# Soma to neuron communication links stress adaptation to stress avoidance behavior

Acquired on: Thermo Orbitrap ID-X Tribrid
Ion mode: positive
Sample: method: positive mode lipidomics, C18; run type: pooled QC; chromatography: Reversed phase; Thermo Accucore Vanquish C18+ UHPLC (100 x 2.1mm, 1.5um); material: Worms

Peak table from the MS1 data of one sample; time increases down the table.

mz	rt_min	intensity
788.5434	5.06	3.6e5
458.3264	5.06	2.7e5
790.5227	5.06	2.3e5
529.3442	5.08	2.9e5
290.1961	5.08	2.1e5
510.3552	5.11	1.3e6
446.2747	5.11	2.6e5
399.3257	5.11	1.7e5
814.5591	5.13	1.4e6
482.3604	5.13	4.8e5
824.5435	5.16	1.5e6
806.5335	5.16	6.5e5
809.5524	5.16	2.2e5
858.5840	5.16	1.4e5
744.4320	5.18	8.1e5
776.5435	5.18	5.4e5
618.1587	5.18	2.0e5
716.4006	5.21	7.9e5
575.6214	5.21	4.2e5
617.9080	5.21	3.4e5
757.4269	5.21	3.1e5
575.3701	5.21	3.1e5
767.8278	5.21	2.8e5
823.2068	5.21	2.6e5
885.5677	5.21	2.4e5
789.5469	5.21	1.9e5
721.3562	5.21	1.6e5
355.2842	5.24	1.0e6
1149.7336	5.24	5.6e5
766.8246	5.24	5.3e5
400.3420	5.24	4.1e5
377.2661	5.24	3.3e5
512.3944	5.24	3.3e5
845.5518	5.24	2.8e5
868.5692	5.24	2.6e5
770.5329	5.24	1.6e5
430.2798	5.24	1.5e5
796.5486	5.26	4.2e5
746.4965	5.26	1.6e5
864.5735	5.29	2.6e5
772.4908	5.29	2.5e5
540.4985	5.31	1.7e6
758.5327	5.31	2.2e5
748.4907	5.31	1.9e5
867.5571	5.31	1.4e5
412.3784	5.34	9.5e5
368.4249	5.34	8.4e5
782.5329	5.34	3.0e5
332.2431	5.34	1.5e5
824.5222	5.36	2.3e5
819.5230	5.39	2.3e5
359.3155	5.39	1.8e5
766.8247	5.41	4.3e5
575.6214	5.41	2.7e5
767.4929	5.44	6.5e5
794.5328	5.44	3.4e5
1151.2385	5.44	3.1e5
533.3342	5.44	2.6e5
533.0838	5.44	1.8e5
783.5365	5.44	1.6e5
279.1590	5.46	1.6e6
478.3889	5.46	1.0e6
1065.1604	5.46	7.9e5
710.4429	5.46	5.0e5
588.4470	5.46	4.7e5
492.4046	5.46	2.5e5
464.3732	5.46	2.4e5
450.3575	5.46	2.1e5
616.4779	5.46	1.7e5
379.2818	5.49	9.7e5
402.3577	5.49	8.2e5
334.2224	5.49	3.9e5
593.4022	5.49	2.8e5
797.5518	5.49	2.4e5
846.5858	5.49	2.2e5
830.5908	5.49	1.8e5
820.5486	5.51	1.6e6
786.5070	5.51	5.6e5
772.5125	5.51	3.2e5
383.3307	5.51	2.7e5
388.2330	5.51	2.1e5
344.2431	5.51	1.6e5
329.1959	5.51	1.5e5
302.1961	5.54	3.4e5
444.2954	5.54	1.6e5
756.5037	5.56	2.9e5
832.5118	5.59	5.2e5
393.2975	5.61	1.0e6
642.4646	5.61	5.4e5
388.3421	5.61	3.5e5
458.4203	5.61	2.7e5
414.3577	5.61	1.8e5
259.1903	5.64	6.5e5
798.5280	5.64	6.2e5
818.5228	5.64	4.1e5
786.5644	5.64	3.5e5
370.3315	5.64	2.7e5
702.2134	5.64	2.3e5
446.3111	5.64	2.1e5
850.5401	5.64	1.6e5
836.5431	5.67	6.5e5
402.2849	5.67	1.6e5
733.9493	5.69	5.0e5
1466.8914	5.72	2.2e5
490.3009	5.72	1.9e5
784.5486	5.74	6.9e5
796.5121	5.74	3.2e5
415.3568	5.74	3.1e5
796.4884	5.74	2.1e5
736.4911	5.74	1.9e5
460.4148	5.74	1.6e5
524.3709	5.77	6.0e5
780.5174	5.77	3.5e5
840.5748	5.79	8.2e5
338.3417	5.79	5.1e5
778.5016	5.79	2.0e5
584.4519	5.79	1.7e5
679.5616	5.82	4.8e5
536.4097	5.82	2.2e5
473.3178	5.84	1.2e6
518.3760	5.84	7.3e5
560.4227	5.84	6.0e5
808.5484	5.84	5.3e5
826.5593	5.84	4.9e5
531.3711	5.84	2.5e5
760.5122	5.84	2.3e5
422.2747	5.84	2.3e5
574.4386	5.84	2.2e5
490.3455	5.84	1.8e5
824.5221	5.87	6.8e5
816.4809	5.87	6.7e5
426.4304	5.87	2.9e5
870.5488	5.87	2.7e5
804.5749	5.89	4.1e5
790.5592	5.89	2.7e5
378.2485	5.89	2.1e5
294.1910	5.89	1.9e5
450.3060	5.89	1.8e5
372.2380	5.89	1.6e5
724.4910	5.92	6.5e5
306.1910	5.92	3.5e5
392.2643	5.92	3.3e5
484.4359	5.92	2.4e5
430.4253	5.92	2.4e5
407.3494	5.92	1.8e5
688.7025	5.92	1.5e5
688.9534	5.92	1.5e5
388.2693	5.94	2.9e5
917.5995	5.94	1.8e5
834.5042	5.97	6.4e5
861.5516	5.97	4.2e5
862.5575	5.97	3.9e5
1291.8249	5.97	3.7e5
646.4160	5.97	2.5e5
846.5640	5.97	2.3e5
646.1651	5.97	1.8e5
772.4909	6.00	1.7e6
788.5804	6.00	2.3e5
489.3128	6.00	2.2e5
777.4460	6.00	2.1e5
576.4177	6.00	1.6e5
362.2537	6.00	1.5e5
804.4689	6.02	3.3e5
410.3991	6.05	7.5e5
828.5750	6.05	4.8e5
476.3293	6.07	7.0e5
504.3609	6.07	4.4e5
459.3023	6.07	3.6e5
546.4075	6.07	3.3e5
517.3554	6.07	2.0e5
858.5747	6.10	7.9e5
712.4910	6.10	2.9e5
772.5484	6.10	2.3e5
824.5435	6.12	7.4e5
326.3416	6.12	3.2e5
784.5131	6.12	2.9e5
798.5641	6.15	9.6e5
406.2434	6.17	5.6e5
760.5483	6.17	3.6e5
352.2329	6.17	3.3e5
766.5016	6.17	1.7e5
318.2274	6.17	1.7e5
750.5064	6.20	1.7e6
346.2223	6.20	5.5e5
420.2591	6.20	5.1e5
408.2590	6.20	4.8e5
390.2486	6.20	4.5e5
861.2172	6.20	3.6e5
646.4157	6.20	3.2e5
464.2852	6.20	3.0e5
348.2380	6.20	2.9e5
344.2067	6.20	2.8e5
462.3060	6.20	2.5e5
466.3009	6.20	2.1e5
506.3322	6.20	2.1e5
646.6665	6.20	1.9e5
390.2849	6.20	1.6e5
520.3113	6.20	1.5e5
1291.3234	6.22	3.1e5
494.2960	6.22	1.9e5
